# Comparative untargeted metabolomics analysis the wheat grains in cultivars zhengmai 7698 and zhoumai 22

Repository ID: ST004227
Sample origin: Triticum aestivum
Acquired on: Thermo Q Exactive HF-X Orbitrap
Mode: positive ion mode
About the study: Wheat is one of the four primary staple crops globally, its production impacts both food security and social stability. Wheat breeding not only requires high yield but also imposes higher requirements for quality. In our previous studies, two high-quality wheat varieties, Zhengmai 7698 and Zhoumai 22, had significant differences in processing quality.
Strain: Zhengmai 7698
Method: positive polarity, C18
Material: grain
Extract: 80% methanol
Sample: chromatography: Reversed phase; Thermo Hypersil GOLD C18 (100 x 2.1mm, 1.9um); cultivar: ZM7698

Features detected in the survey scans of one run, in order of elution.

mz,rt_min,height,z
927.725,11.07,6.2e6,-
104.621,11.07,3.9e6,-
983.713,11.07,3.8e6,1
593.514,11.07,1.1e7,1
1007.588,11.07,6.9e6,1
104.398,11.08,2.2e7,-
805.450,11.08,5.4e6,1
965.699,11.08,4.4e6,-
646.258,11.10,1.7e7,1
478.287,11.10,5.5e6,-
564.535,11.10,5.1e6,-
836.540,11.10,4.9e6,1
567.380,11.10,4.1e6,-
781.187,11.11,2.3e7,1
534.488,11.11,9.4e6,1
714.551,11.11,9.1e6,1
776.232,11.11,9.1e6,1
814.558,11.11,8.5e6,1
256.079,11.11,5.6e6,-
790.533,11.11,5.4e6,1
797.161,11.11,3.7e6,-
696.540,11.12,2.3e7,1
197.078,11.12,7.0e6,-
346.308,11.13,6.0e6,-
516.478,11.13,4.4e6,1
199.058,11.14,3.9e6,-
752.520,11.15,2.5e7,1
435.323,11.15,9.3e6,1
687.480,11.15,6.8e6,1
215.125,11.15,6.1e6,-
771.573,11.15,5.7e6,-
876.569,11.15,4.5e6,1
407.349,11.15,4.0e6,-
800.616,11.15,3.7e6,-
520.340,11.15,3.6e6,-
815.526,11.16,7.9e6,1
770.850,11.16,5.4e6,-
879.741,11.16,5.1e6,-
538.592,11.16,5.1e6,1
157.083,11.16,4.4e6,-
201.073,11.16,4.0e6,-
373.269,11.16,3.7e6,-
519.438,11.16,3.6e6,-
413.340,11.16,3.6e6,-
393.351,11.16,3.6e6,-
577.519,11.17,1.6e7,1
702.320,11.17,1.6e7,1
294.939,11.17,1.1e7,-
794.566,11.17,6.7e6,1
669.470,11.17,6.0e6,1
1029.572,11.17,3.5e6,-
116.986,11.18,2.1e7,-
590.195,11.18,1.4e7,1
320.292,11.18,1.4e7,1
812.609,11.18,6.3e6,1
563.427,11.18,3.5e6,-
298.310,11.19,2.2e7,1
1199.772,11.19,1.6e7,1
106.840,11.19,8.8e6,-
469.365,11.19,8.8e6,1
597.487,11.19,8.5e6,1
133.002,11.19,6.6e6,-
106.843,11.19,5.8e6,-
106.952,11.19,4.7e6,-
1194.820,11.19,4.1e6,1
589.482,11.19,4.1e6,-
928.728,11.19,3.8e6,-
489.279,11.19,3.7e6,2
602.522,11.20,1.4e7,-
335.258,11.20,9.6e6,1
631.491,11.20,8.3e6,1
967.716,11.20,7.2e6,1
953.736,11.20,3.5e6,-
754.537,11.21,2.3e7,1
870.539,11.21,5.4e6,-
802.480,11.21,4.5e6,-
956.633,11.21,4.4e6,1
941.701,11.21,4.3e6,1
429.373,11.21,3.7e6,-
375.325,11.22,2.5e7,1
805.553,11.22,1.4e7,-
761.556,11.22,4.7e6,1
776.516,11.22,4.1e6,-
933.712,11.22,3.9e6,-
308.295,11.23,1.4e7,1
397.230,11.23,1.3e7,-
647.485,11.23,8.1e6,1
263.237,11.23,5.5e6,-
237.079,11.23,5.4e6,-
640.621,11.23,4.0e6,-
438.346,11.23,3.6e6,-
339.289,11.24,1.3e7,1
177.055,11.24,8.1e6,-
416.364,11.24,7.0e6,1
823.530,11.24,5.5e6,1
779.567,11.24,4.5e6,-
760.301,11.25,2.6e7,1
427.357,11.25,1.2e7,1
869.535,11.25,1.2e7,-
465.217,11.25,1.1e7,1
355.251,11.25,6.6e6,-
790.561,11.25,6.5e6,1
669.178,11.25,4.1e6,-
172.094,11.26,9.0e6,-
409.260,11.26,8.5e6,2
441.297,11.26,8.3e6,-
403.327,11.26,7.4e6,1
639.544,11.26,5.5e6,-
722.512,11.26,4.7e6,-
925.708,11.26,4.7e6,-
828.536,11.26,4.7e6,1
835.530,11.26,4.6e6,-
387.278,11.26,4.5e6,-
537.535,11.26,4.3e6,-
533.204,11.26,3.6e6,-
634.540,11.27,1.9e7,1
812.542,11.27,7.1e6,1
573.487,11.27,5.5e6,1
607.492,11.27,4.6e6,1
965.746,11.27,4.4e6,-
651.460,11.27,3.9e6,1
441.334,11.28,8.2e6,1
221.587,11.28,4.8e6,-
1257.005,11.28,4.8e6,-
401.272,11.28,3.7e6,2
451.318,11.29,8.5e6,1
573.412,11.29,5.0e6,1
419.352,11.29,4.1e6,-
183.063,11.30,7.8e6,-
1086.804,11.30,5.1e6,1
855.498,11.30,4.4e6,1
1204.057,11.30,4.2e6,1
1366.108,11.30,3.9e6,1
184.073,11.31,2.5e7,1
879.496,11.31,2.1e7,1
522.597,11.31,1.7e7,1
645.470,11.31,1.6e7,1
655.467,11.31,1.5e7,1
774.562,11.31,5.0e6,1
1258.013,11.31,4.2e6,-
408.919,11.31,3.8e6,-
822.561,11.31,3.6e6,-
784.486,11.32,2.3e7,1
633.508,11.32,9.6e6,1
284.295,11.32,8.2e6,-
832.573,11.32,6.7e6,-
947.485,11.32,4.4e6,1
852.472,11.32,4.1e6,1
437.339,11.33,4.5e6,-
589.555,11.33,1.3e7,1
425.341,11.33,1.0e7,1
447.323,11.33,7.4e6,1
833.537,11.33,5.5e6,-
859.522,11.33,4.4e6,-
689.473,11.33,4.0e6,1
116.986,11.34,2.5e7,-
758.504,11.34,1.1e7,1
1431.063,11.34,4.5e6,1
977.579,11.34,4.4e6,-
409.329,11.35,3.6e6,-
916.524,11.36,8.3e6,-
272.944,11.36,8.0e6,-
645.627,11.36,4.8e6,-
1160.839,11.36,4.1e6,-
968.633,11.37,1.7e7,1
1159.331,11.37,8.9e6,1
770.055,11.37,7.7e6,-
204.957,11.37,6.1e6,-
340.932,11.37,3.4e6,-
125.000,11.37,3.3e6,-
163.013,11.38,1.4e7,-
826.546,11.38,3.8e6,1
781.052,11.39,1.6e7,1
758.696,11.39,6.4e6,-
955.596,11.39,6.4e6,1
391.775,11.39,4.3e6,-
917.529,11.39,4.0e6,-
911.568,11.39,3.6e6,1
1159.833,11.40,1.2e7,2
766.578,11.40,1.1e7,1
770.557,11.40,5.3e6,-
390.773,11.41,1.7e7,2
335.243,11.41,5.1e6,1
796.523,11.42,2.2e7,1
449.339,11.42,8.0e6,1
702.505,11.42,3.6e6,-
760.511,11.43,3.7e6,-
758.650,11.44,1.6e7,1
141.031,11.44,1.2e7,-
111.021,11.44,6.5e6,-
483.807,11.44,5.0e6,-
120.027,11.44,3.6e6,-
620.533,11.45,7.4e6,-
288.922,11.46,1.7e7,-
105.040,11.46,7.7e6,-
119.056,11.46,5.2e6,-
166.061,11.46,3.6e6,-
339.289,11.47,1.4e7,1
410.317,11.47,9.8e6,-
411.325,11.48,2.5e7,1
191.107,11.48,1.6e7,1
220.935,11.48,1.5e7,-
432.300,11.48,1.4e7,-
151.075,11.48,8.4e6,-
758.464,11.48,7.9e6,1
483.306,11.48,7.7e6,1
722.185,11.48,6.4e6,1
107.288,11.48,6.0e6,-
603.524,11.48,5.0e6,-
981.592,11.48,4.6e6,1
758.742,11.48,4.6e6,-
716.228,11.48,4.3e6,1
107.400,11.48,3.7e6,-
107.291,11.48,3.6e6,-
811.536,11.48,3.4e6,2
778.540,11.49,2.1e7,1
721.185,11.49,8.4e6,-
350.892,11.50,9.2e6,-
418.879,11.50,5.5e6,-
284.295,11.51,1.6e7,1
645.470,11.51,1.2e7,1
833.481,11.51,6.3e6,1
152.947,11.51,5.9e6,-
669.542,11.51,4.9e6,1
415.357,11.51,3.8e6,-
842.522,11.52,1.6e7,-
583.397,11.52,1.5e7,1
471.299,11.52,1.3e7,1
870.076,11.52,1.0e7,2
503.443,11.52,1.0e7,1
812.616,11.52,8.5e6,-
1156.323,11.52,5.5e6,2
533.772,11.52,4.1e6,-
910.508,11.52,3.9e6,-
681.507,11.52,3.8e6,-
1027.586,11.52,3.8e6,1
777.542,11.53,2.6e7,2
184.973,11.53,7.7e6,-
593.598,11.53,5.7e6,1
137.066,11.53,5.7e6,-
1157.831,11.53,4.0e6,-
816.025,11.53,3.9e6,2
643.454,11.53,3.8e6,-
610.516,11.53,3.3e6,-
282.905,11.54,1.4e7,-
149.006,11.54,1.0e7,-
406.317,11.54,5.8e6,-
480.849,11.54,4.2e6,-
1249.357,11.54,3.6e6,-
675.676,11.55,2.6e7,1
567.429,11.55,1.8e7,2
438.343,11.55,9.3e6,1
843.525,11.55,7.4e6,-
303.305,11.55,7.2e6,-
768.518,11.55,4.6e6,2
589.481,11.55,4.3e6,-
149.045,11.55,4.1e6,-
697.658,11.56,2.7e7,1
615.580,11.56,2.6e7,1
454.320,11.56,7.5e6,1
357.315,11.56,7.2e6,2
633.509,11.56,6.2e6,1
1157.329,11.56,5.9e6,-
533.271,11.56,5.3e6,-
657.435,11.56,4.3e6,-
352.224,11.56,3.8e6,-
675.423,11.56,3.4e6,-
408.315,11.57,8.4e6,-
444.889,11.57,4.4e6,-
204.661,11.57,4.0e6,-
116.972,11.57,3.9e6,-
376.298,11.58,1.9e7,1
552.252,11.58,1.6e7,1
509.418,11.58,1.6e7,1
449.339,11.58,1.1e7,1
427.357,11.58,9.8e6,1
779.050,11.58,7.6e6,-
566.623,11.58,6.4e6,1
879.741,11.58,6.0e6,1
502.329,11.58,5.2e6,-
327.220,11.58,4.7e6,-
542.821,11.58,4.4e6,-
221.580,11.58,4.0e6,-
965.704,11.58,3.7e6,1
149.005,11.59,1.9e7,-
485.360,11.59,1.4e7,-
314.931,11.59,6.8e6,-
426.287,11.59,5.9e6,-
412.863,11.59,5.9e6,-
543.336,11.59,4.6e6,-
319.194,11.61,1.5e7,-
397.754,11.61,1.3e7,2
653.478,11.61,5.7e6,1
400.758,11.61,4.5e6,2
351.221,11.62,1.7e7,-
149.018,11.62,1.5e7,-
116.990,11.62,1.0e7,-
329.242,11.62,8.5e6,2
359.247,11.62,4.6e6,-
703.482,11.62,3.5e6,-
778.470,11.63,2.6e7,1
951.725,11.63,5.4e6,1
355.252,11.63,4.8e6,-
447.324,11.63,4.7e6,-
815.528,11.63,3.8e6,-
594.200,11.63,3.8e6,-
116.981,11.64,1.4e7,-
410.762,11.64,5.2e6,2
813.619,11.64,5.0e6,-
425.341,11.64,4.9e6,-
346.272,11.64,4.6e6,-
230.966,11.65,2.4e7,-
657.485,11.65,2.1e7,1
148.997,11.65,1.4e7,-
609.291,11.65,3.6e6,-
117.004,11.65,3.5e6,-
734.750,11.65,3.5e6,-
672.779,11.65,3.4e6,-
528.720,11.66,1.2e7,2
149.025,11.66,1.1e7,-
116.996,11.66,8.3e6,-
716.567,11.66,6.5e6,1
633.484,11.66,5.7e6,-
462.733,11.66,4.0e6,-
437.330,11.66,3.9e6,-
757.044,11.67,7.5e6,-
636.818,11.67,7.2e6,-
248.977,11.67,5.9e6,-
536.504,11.67,5.2e6,1
148.991,11.67,4.4e6,-
392.915,11.67,4.0e6,-
405.304,11.67,3.7e6,-
554.515,11.68,1.1e7,1
362.886,11.68,6.9e6,-
149.045,11.68,6.6e6,-
204.970,11.68,6.4e6,-
107.000,11.68,5.1e6,-
249.101,11.68,4.9e6,-
432.719,11.68,4.4e6,-
203.059,11.68,4.1e6,-
235.085,11.68,4.0e6,-
218.911,11.68,3.5e6,-
167.059,11.68,1.7e7,-
153.043,11.68,1.6e7,-
473.691,11.68,1.2e7,-
604.791,11.68,8.8e6,-
754.523,11.68,7.6e6,1
608.501,11.68,7.5e6,1
149.026,11.68,7.5e6,-
149.047,11.68,6.5e6,-
380.895,11.68,6.4e6,-
593.699,11.68,5.9e6,-
217.075,11.68,5.7e6,-
117.009,11.68,5.4e6,-
538.886,11.68,4.3e6,-
429.373,11.68,3.6e6,-
218.986,11.68,3.4e6,-
735.540,11.68,3.3e6,2
549.695,11.68,3.3e6,-
419.737,11.69,2.0e7,2
168.031,11.69,1.4e7,-
800.519,11.69,1.3e7,1
116.974,11.69,7.0e6,-
232.964,11.69,6.3e6,-
361.308,11.69,5.1e6,-
116.964,11.69,4.7e6,-
226.999,11.69,4.5e6,-
221.583,11.69,4.3e6,-
268.948,11.69,3.9e6,-
282.963,11.70,1.6e7,-
478.826,11.70,3.4e6,-
232.928,11.71,2.5e7,-
250.937,11.71,2.3e7,-
116.991,11.71,1.7e7,-
874.483,11.71,1.2e7,1
149.001,11.71,1.2e7,-
116.979,11.71,9.1e6,-
486.363,11.71,4.9e6,-
385.907,11.71,4.8e6,-
395.367,11.71,4.6e6,-
484.716,11.71,4.3e6,2
758.050,11.71,4.0e6,-
450.886,11.71,3.5e6,-
116.991,11.72,2.1e7,-
149.017,11.72,1.8e7,-
394.912,11.72,1.5e7,-
149.021,11.72,1.4e7,-
116.993,11.72,1.1e7,-
451.355,11.72,8.1e6,1
441.881,11.72,7.3e6,-
474.192,11.72,5.2e6,-
492.844,11.72,4.2e6,-
412.921,11.72,4.0e6,-
653.453,11.73,2.4e7,1
163.028,11.73,1.7e7,-
785.464,11.73,6.2e6,1
280.975,11.73,5.9e6,-
844.535,11.73,4.5e6,-
250.975,11.73,4.0e6,-
257.010,11.73,3.6e6,-
